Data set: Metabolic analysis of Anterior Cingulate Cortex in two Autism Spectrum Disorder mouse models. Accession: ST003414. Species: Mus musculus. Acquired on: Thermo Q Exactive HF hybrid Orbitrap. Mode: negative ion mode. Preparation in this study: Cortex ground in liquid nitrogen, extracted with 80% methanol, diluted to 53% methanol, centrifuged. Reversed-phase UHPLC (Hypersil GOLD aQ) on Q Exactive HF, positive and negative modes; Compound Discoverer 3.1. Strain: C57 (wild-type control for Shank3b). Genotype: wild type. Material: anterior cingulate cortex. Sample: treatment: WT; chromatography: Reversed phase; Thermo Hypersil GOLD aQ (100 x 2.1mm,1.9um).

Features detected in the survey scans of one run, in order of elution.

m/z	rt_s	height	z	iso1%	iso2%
302.2934	857	1.9e5	-	-	-
454.2145	857	1.6e5	-	-	-
856.5722	857	1.2e5	-	-	-
327.2913	857	1.1e5	-	-	-
309.2054	858	1.0e6	-	-	-
333.2268	858	6.2e5	-	-	-
289.2195	858	5.6e5	-	-	-
327.1275	858	4.7e5	-	-	-
403.1642	858	4.6e5	-	-	-
563.4181	858	3.9e5	-	-	-
404.1622	858	3.5e5	-	-	-
115.9167	858	2.8e5	-	-	-
401.1439	858	2.2e5	-	-	-
595.2902	858	1.5e5	-	-	-
354.2445	859	5.8e5	-	-	-
878.5006	859	3.3e5	-	-	-
792.5759	859	2.6e5	-	-	-
381.0701	859	1.6e5	-	-	-
228.1609	859	1.6e5	-	-	-
115.0768	859	1.5e5	-	-	-
450.2636	860	9.5e5	-	-	-
599.4186	860	5.5e5	1	40	-
319.2285	860	3.7e5	-	-	-
459.1380	860	2.4e5	-	-	-
377.1435	860	2.2e5	-	-	-
252.9291	860	1.8e5	-	-	-
360.2551	861	7.0e5	-	-	-
269.2128	861	5.2e5	-	-	-
507.2743	861	5.2e5	-	-	-
115.9444	861	3.3e5	-	-	-
736.2633	861	1.8e5	-	-	-
680.3431	861	1.3e5	-	-	-
383.2922	862	4.3e5	-	-	-
449.3287	862	3.9e5	-	-	-
403.1961	862	2.9e5	-	-	-
748.5317	862	2.7e5	1	59	-
381.1774	862	1.9e5	-	-	-
519.1568	862	1.5e5	-	-	-
382.0789	862	1.3e5	-	-	-
847.6277	862	1.1e5	-	-	-
381.0824	863	5.6e5	-	-	-
431.1549	863	4.5e5	-	-	-
819.5970	863	3.7e5	-	-	-
305.2159	863	3.2e5	-	-	-
473.1533	863	2.8e5	-	-	-
864.5779	863	2.0e5	-	-	-
879.5036	863	1.9e5	-	-	-
472.2116	863	1.8e5	-	-	-
307.1956	863	1.4e5	-	-	-
481.1740	863	1.2e5	-	-	-
868.6895	863	1.2e5	-	-	-
152.0196	863	1.2e5	-	-	-
387.1479	864	6.8e5	1	27	-
578.3284	864	5.1e5	-	-	-
489.2475	864	3.1e5	-	-	-
154.9479	864	2.6e5	-	-	-
478.2948	864	2.2e5	-	-	-
439.2368	864	1.2e5	-	-	-
381.1915	865	6.0e5	-	-	-
381.2433	865	4.8e5	-	-	-
444.2437	865	4.3e5	-	-	-
445.2404	865	3.9e5	-	-	-
619.4450	865	3.2e5	-	-	-
452.2796	865	2.4e5	-	-	-
182.9790	865	2.3e5	-	-	-
549.1456	865	2.3e5	-	-	-
116.9520	865	1.4e5	-	-	-
624.2051	866	1.0e6	1	41	-
388.2867	866	4.8e5	-	-	-
409.2458	866	4.5e5	-	-	-
341.2510	866	3.6e5	-	-	-
415.1825	866	3.4e5	-	-	-
397.1697	866	3.3e5	-	-	-
924.4580	866	3.1e5	-	-	-
641.2195	866	3.1e5	-	-	-
325.2755	866	3.0e5	-	-	-
846.6241	866	2.5e5	-	-	-
640.2213	866	2.3e5	-	-	-
433.2377	866	1.9e5	-	-	-
548.1488	866	1.7e5	-	-	-
321.0927	866	1.7e5	-	-	-
346.2476	866	1.6e5	-	-	-
419.1242	866	1.5e5	-	-	-
1049.5668	867	9.3e5	1	61	-
131.0704	867	9.0e5	-	-	-
606.2829	867	8.4e5	1	27	-
353.1432	867	8.2e5	-	-	-
311.2056	867	5.2e5	-	-	-
364.2036	867	4.3e5	-	-	-
491.1223	867	4.0e5	1	39	-
131.0735	867	3.4e5	-	-	-
254.6250	867	3.2e5	-	-	-
366.2015	867	3.0e5	-	-	-
505.1381	867	2.9e5	1	41	-
131.3213	867	2.7e5	-	-	-
653.3010	867	2.6e5	-	-	-
524.0750	867	2.5e5	-	-	-
608.3213	867	2.4e5	-	-	-
455.2106	867	1.9e5	-	-	-
685.3503	867	1.8e5	-	-	-
418.2476	867	1.6e5	-	-	-
342.2654	867	1.2e6	1	21	-
359.2421	867	9.8e5	-	-	-
589.4336	867	8.2e5	1	37	-
701.3533	867	7.6e5	1	36	-
421.2042	867	6.7e5	-	-	-
315.2348	867	6.6e5	-	-	-
435.1339	867	6.5e5	-	-	-
429.1804	867	5.9e5	-	-	-
358.2463	867	5.8e5	-	-	-
653.3958	867	5.3e5	-	-	-
463.2267	867	5.2e5	-	-	-
479.1415	867	5.2e5	-	-	-
430.1786	867	4.4e5	-	-	-
739.3782	867	4.0e5	-	-	-
353.2164	867	4.0e5	-	-	-
506.3495	867	3.9e5	-	-	-
466.1266	867	3.7e5	-	-	-
844.6101	867	3.6e5	-	-	-
251.8224	867	3.1e5	-	-	-
680.4113	867	2.8e5	-	-	-
490.1262	867	2.6e5	-	-	-
428.2033	867	2.4e5	-	-	-
375.2370	867	2.2e5	-	-	-
797.5358	867	2.1e5	-	-	-
432.1566	867	1.9e5	-	-	-
508.1362	867	1.4e5	-	-	-
523.1483	867	1.4e5	-	-	-
820.6027	867	1.4e5	-	-	-
811.5335	867	1.4e5	-	-	-
840.4868	868	7.0e5	-	-	-
773.5340	868	6.7e5	1	35	-
380.2603	868	6.5e5	-	-	-
168.9635	868	6.5e5	-	-	-
1025.5666	868	6.1e5	1	53	-
285.2439	868	5.5e5	-	-	-
405.2122	868	4.8e5	-	-	-
600.2049	868	4.0e5	-	-	-
125.0704	868	3.8e5	-	-	-
464.1289	868	3.5e5	-	-	-
661.4006	868	3.0e5	-	-	-
582.2820	868	2.9e5	-	-	-
200.9898	868	2.7e5	-	-	-
392.2354	868	2.6e5	-	-	-
687.4044	868	2.5e5	-	-	-
509.1328	868	2.4e5	-	-	-
701.3884	868	2.0e5	-	-	-
485.2259	868	2.0e5	-	-	-
167.0194	868	1.9e5	-	-	-
309.2444	868	1.9e5	-	-	-
109.7824	868	1.6e5	-	-	-
382.3526	868	1.6e5	-	-	-
499.2178	868	1.4e5	-	-	-
610.4288	868	1.4e5	-	-	-
301.2180	869	8.7e5	-	-	-
347.2435	869	6.6e5	-	-	-
115.9433	869	4.4e5	-	-	-
101.9341	869	4.0e5	-	-	-
639.3984	869	3.7e5	-	-	-
117.9255	869	3.1e5	-	-	-
368.2011	869	3.1e5	-	-	-
353.3067	869	2.5e5	-	-	-
727.4121	870	6.4e5	-	-	-
128.9501	870	2.2e5	-	-	-
117.9195	871	9.7e5	-	-	-
249.1863	871	6.8e5	-	-	-
707.4578	872	1.1e6	-	-	-
496.2692	872	1.0e6	-	-	-
692.4451	872	9.8e5	-	-	-
476.2790	872	9.1e5	-	-	-
505.1935	872	8.7e5	-	-	-
876.6481	872	8.7e5	-	-	-
447.2742	872	7.8e5	-	-	-
721.4726	872	7.5e5	-	-	-
552.2947	872	7.2e5	-	-	-
953.6220	872	6.9e5	-	-	-
747.4689	872	6.8e5	-	-	-
347.2595	872	6.5e5	-	-	-
1040.6347	872	6.1e5	-	-	-
281.2285	872	6.0e5	-	-	-
523.2880	872	5.8e5	-	-	-
680.2358	872	5.4e5	-	-	-
431.2651	872	5.2e5	-	-	-
162.3593	872	4.4e5	-	-	-
609.4280	872	4.2e5	-	-	-
817.5812	872	3.8e5	-	-	-
229.1965	873	1.0e6	-	-	-
875.6461	873	7.5e5	-	-	-
108.9966	873	7.0e5	-	-	-
570.2845	873	7.0e5	-	-	-
741.4271	873	6.4e5	-	-	-
420.2293	873	3.5e5	-	-	-
625.3831	873	1.0e6	-	-	-
449.2196	873	4.7e5	-	-	-
522.2216	873	4.5e5	-	-	-
578.3472	874	8.9e5	-	-	-
563.4187	874	6.6e5	-	-	-
205.0873	874	5.7e5	-	-	-
650.3699	874	4.9e5	-	-	-
298.2477	875	1.1e6	-	-	-
407.2661	875	7.8e5	-	-	-
722.4754	875	5.4e5	-	-	-
285.2237	875	1.2e6	-	-	-
423.2745	875	9.7e5	-	-	-
698.4767	875	9.4e5	-	-	-
436.2545	875	7.5e5	-	-	-
727.3684	875	7.4e5	-	-	-
478.2140	875	7.1e5	-	-	-
479.2119	875	6.9e5	-	-	-
156.3626	875	6.9e5	-	-	-
114.1730	875	4.5e5	-	-	-
697.4736	876	1.1e6	-	-	-
967.6353	876	1.1e6	-	-	-
156.3590	876	1.1e6	-	-	-
822.5674	876	9.7e5	-	-	-
523.2181	876	6.6e5	-	-	-
257.2286	876	4.4e5	-	-	-
473.2075	877	1.1e6	-	-	-
786.5306	877	9.7e5	-	-	-
718.4297	877	9.1e5	-	-	-
1084.7982	877	6.1e5	-	-	-
1110.8114	877	5.7e5	-	-	-
101.0611	877	1.1e6	-	-	-
834.5314	877	1.1e6	1	56	-
239.0599	877	4.5e5	-	-	-
723.4695	878	1.2e6	1	48	-
583.4742	878	9.9e5	-	-	-
944.6359	878	9.0e5	-	-	-
381.0751	878	7.5e5	-	-	-
1060.7967	878	5.8e5	-	-	-
844.6086	878	2.9e5	-	-	-
456.1947	878	7.0e5	-	-	-
699.4185	878	5.5e5	-	-	-
700.4204	878	4.8e5	-	-	-
466.1266	878	4.6e5	-	-	-
150.3592	878	3.1e5	-	-	-
645.4415	878	1.1e6	1	37	-
384.2616	878	1.1e6	-	-	-
774.5673	878	1.0e6	-	-	-
341.2508	878	7.5e5	-	-	-
559.4746	878	6.7e5	-	-	-
435.2033	878	5.3e5	-	-	-
623.4178	878	2.6e5	-	-	-
418.2320	879	8.6e5	-	-	-
455.1949	879	7.5e5	-	-	-
467.1219	879	4.2e5	-	-	-
666.3974	879	4.0e5	-	-	-
114.9345	879	3.9e5	-	-	-
306.2530	880	1.2e6	-	-	-
489.2788	880	1.0e6	-	-	-
405.2119	880	9.8e5	1	25	-
818.5930	880	8.5e5	-	-	-
357.1696	880	7.4e5	-	-	-
425.2199	880	6.0e5	-	-	-
451.2549	880	4.8e5	-	-	-
298.2479	880	4.4e5	-	-	-
115.9432	880	4.4e5	-	-	-
665.3945	880	4.3e5	-	-	-
437.2381	880	4.2e5	-	-	-
167.0195	880	3.8e5	-	-	-
639.2243	880	2.9e5	-	-	-
359.1670	880	2.8e5	-	-	-
566.3472	880	2.4e5	-	-	-
143.1082	880	2.2e5	-	-	-
135.8952	880	2.1e5	-	-	-
679.4109	880	2.0e5	-	-	-
639.3989	881	1.1e6	1	52	28
498.1540	881	1.1e6	-	-	-
465.1254	881	1.1e6	-	-	-
502.2951	881	1.0e6	1	31	-
399.1703	881	1.0e6	-	-	-
378.2193	881	1.0e6	-	-	-
497.1555	881	9.9e5	-	-	-
568.3269	881	9.5e5	1	33	-
364.2035	881	8.4e5	-	-	-
608.3586	881	8.1e5	-	-	-
601.3643	881	7.5e5	-	-	-
168.9635	881	7.1e5	-	-	-
594.3429	881	6.7e5	1	29	-
499.1522	881	6.6e5	1	36	-
392.2356	881	5.3e5	-	-	-
131.9448	881	5.1e5	-	-	-
338.2702	881	4.8e5	-	-	-
790.5632	881	4.8e5	1	59	-
182.9791	881	4.5e5	-	-	-
459.1917	881	3.8e5	-	-	-
487.1690	881	3.6e5	-	-	-
434.2072	881	3.3e5	-	-	-
439.2361	881	3.2e5	-	-	-
456.2103	881	2.8e5	-	-	-
134.9932	881	2.7e5	-	-	-
215.0055	881	2.7e5	-	-	-
739.3958	881	2.6e5	-	-	-
401.1773	881	2.5e5	-	-	-
128.9502	881	2.4e5	-	-	-
358.2434	881	2.4e5	-	-	-
481.2079	881	2.3e5	-	-	-
846.6242	881	2.2e5	-	-	-
186.9740	881	2.2e5	-	-	-
493.2278	881	2.0e5	-	-	-
115.0404	881	1.7e5	-	-	-
1063.5285	881	1.7e5	-	-	-
113.0705	881	1.6e5	-	-	-
353.2161	882	7.0e5	-	-	-
349.2243	882	6.7e5	-	-	-
455.2110	882	5.3e5	-	-	-
200.9896	882	5.0e5	-	-	-
403.1960	882	4.5e5	-	-	-
454.2142	882	4.4e5	-	-	-
645.3912	882	4.3e5	-	-	-
627.3839	882	4.2e5	-	-	-
409.2462	882	4.1e5	-	-	-
398.2290	882	3.1e5	-	-	-
480.2117	882	3.1e5	-	-	-
509.1324	882	2.7e5	-	-	-
464.1299	882	2.6e5	-	-	-
458.3498	882	2.4e5	-	-	-
499.2185	882	2.2e5	-	-	-
411.2048	882	2.2e5	-	-	-
459.1377	882	2.0e5	-	-	-
469.2261	882	1.9e5	-	-	-
349.2371	882	1.9e5	-	-	-
201.9581	882	1.6e5	-	-	-
624.3533	882	1.4e5	-	-	-
651.4504	883	1.2e6	1	51	-
200.8594	883	1.0e6	-	-	-
355.3224	883	9.4e5	1	24	-
638.3692	883	4.5e5	1	30	-
421.1365	883	4.1e5	-	-	-
536.3007	883	4.0e5	-	-	-
518.2902	883	3.8e5	-	-	-
313.2217	883	3.7e5	-	-	-
292.2294	883	3.4e5	-	-	-
381.2510	883	3.2e5	-	-	-
323.2602	883	3.1e5	-	-	-
531.2313	883	3.0e5	-	-	-
757.3346	883	2.9e5	1	72	50
685.3528	883	2.8e5	-	-	-
230.8698	883	2.4e5	-	-	-
457.2070	883	2.4e5	-	-	-
201.8596	883	2.1e5	-	-	-
118.9272	883	2.0e5	-	-	-
549.4029	883	1.9e5	-	-	-
176.0595	883	1.8e5	-	-	-
854.4997	883	1.6e5	-	-	-
101.9246	883	1.6e5	-	-	-
133.9241	883	1.5e5	-	-	-
274.9727	883	1.4e5	-	-	-
652.3855	884	7.2e5	1	32	-
352.2863	884	4.7e5	-	-	-
592.3638	884	2.7e5	-	-	-
435.1340	884	2.6e5	-	-	-
112.0521	884	1.9e5	-	-	-
618.3429	884	1.6e5	-	-	-
946.4941	884	1.2e5	-	-	-
347.2436	885	9.7e5	1	19	-
437.2920	885	8.6e5	-	-	-
604.3635	885	6.6e5	-	-	-
325.2754	885	4.6e5	-	-	-
204.0909	885	3.4e5	-	-	-
161.9361	885	3.3e5	-	-	-
726.4218	885	3.0e5	-	-	-
346.2479	885	2.9e5	-	-	-
196.0265	885	1.7e5	-	-	-
176.0203	885	1.6e5	-	-	-
243.9585	885	1.3e5	-	-	-
145.0297	886	1.6e5	-	-	-
138.5875	887	9.0e5	-	-	-
1049.6820	887	7.2e5	-	-	-
435.2529	887	7.1e5	-	-	-
636.3513	887	4.9e5	-	-	-
203.9466	887	2.7e5	-	-	-
179.1084	887	2.6e5	-	-	-
626.2788	888	9.9e5	1	43	-
530.3022	888	6.3e5	-	-	-
1165.6497	888	5.1e5	-	-	-
832.5715	888	4.7e5	-	-	-
682.3589	888	4.2e5	-	-	-
138.5906	888	4.1e5	-	-	-
367.3592	888	4.7e5	-	-	-
375.2739	889	9.6e5	-	-	-
253.8125	889	8.2e5	-	-	-
284.2688	889	8.0e5	-	-	-
411.2743	889	7.3e5	-	-	-
583.4729	889	5.7e5	-	-	-
255.9072	889	5.3e5	-	-	-
824.5875	889	3.4e5	-	-	-
542.4671	889	9.2e5	-	-	-
1062.8120	889	8.5e5	-	-	-
258.0939	889	8.2e5	-	-	-
1012.7963	889	7.1e5	-	-	-
973.6282	889	4.8e5	-	-	-
696.4109	889	4.6e5	-	-	-
355.1593	890	1.2e6	-	-	-
641.4655	890	9.8e5	-	-	-
252.4167	890	9.2e5	-	-	-
627.4153	890	9.0e5	-	-	-
351.2211	890	6.1e5	-	-	-
1028.7894	890	5.4e5	-	-	-
634.3730	890	5.2e5	-	-	-
